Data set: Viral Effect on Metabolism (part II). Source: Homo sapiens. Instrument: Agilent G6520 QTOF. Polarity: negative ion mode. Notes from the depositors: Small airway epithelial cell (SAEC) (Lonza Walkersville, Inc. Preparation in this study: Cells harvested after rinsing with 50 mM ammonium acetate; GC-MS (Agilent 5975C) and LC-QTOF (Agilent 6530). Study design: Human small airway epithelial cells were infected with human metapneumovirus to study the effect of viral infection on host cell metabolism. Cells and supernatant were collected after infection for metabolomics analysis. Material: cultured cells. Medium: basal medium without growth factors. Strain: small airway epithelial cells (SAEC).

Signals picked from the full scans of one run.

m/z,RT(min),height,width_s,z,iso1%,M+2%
461.293,31.62,9.3e2,29,-,-,-
807.990,31.62,8.2e2,37,-,-,-
194.058,31.62,8.1e2,18,-,-,-
210.929,31.71,1.3e3,8,-,-,-
344.995,31.71,1.0e3,21,-,-,-
134.974,31.71,9.9e2,7,-,-,-
434.291,31.71,8.3e2,45,-,-,-
191.023,31.71,7.4e2,27,-,-,-
414.251,31.72,1.1e3,13,-,-,-
365.111,31.72,8.8e2,14,-,-,-
908.053,31.72,8.1e2,233,-,-,-
350.106,31.72,7.6e2,23,-,-,-
310.901,31.74,8.7e2,55,-,-,-
365.263,31.76,1.3e3,75,-,-,-
347.010,31.76,8.6e2,31,-,-,-
286.104,31.77,1.4e3,19,-,-,-
288.909,31.77,1.2e3,62,-,-,-
194.982,31.77,8.7e2,14,-,-,-
418.248,31.77,7.4e2,38,-,-,-
248.056,31.79,1.1e3,12,-,-,-
336.896,31.79,1.1e3,16,-,-,-
194.906,31.79,9.8e2,12,-,-,-
297.150,31.79,7.8e2,20,-,-,-
156.949,31.81,1.2e3,30,-,-,-
345.089,31.82,1.0e3,103,-,-,-
210.926,31.84,1.6e3,18,-,-,-
145.032,31.84,7.4e2,22,-,-,-
444.972,31.86,1.4e3,152,-,-,-
234.923,31.86,9.7e2,35,-,-,-
312.985,31.87,1.1e3,25,-,-,-
195.036,31.91,9.1e2,9,-,-,-
269.044,31.91,8.4e2,34,-,-,-
116.074,31.92,8.1e2,14,-,-,-
234.048,31.94,1.1e3,68,-,-,-
365.108,31.94,9.8e2,32,-,-,-
214.913,31.94,7.8e2,15,-,-,-
261.128,31.94,7.7e2,11,-,-,-
780.027,31.96,1.0e3,116,-,-,-
356.993,31.96,8.9e2,31,-,-,-
261.122,31.96,7.9e2,21,-,-,-
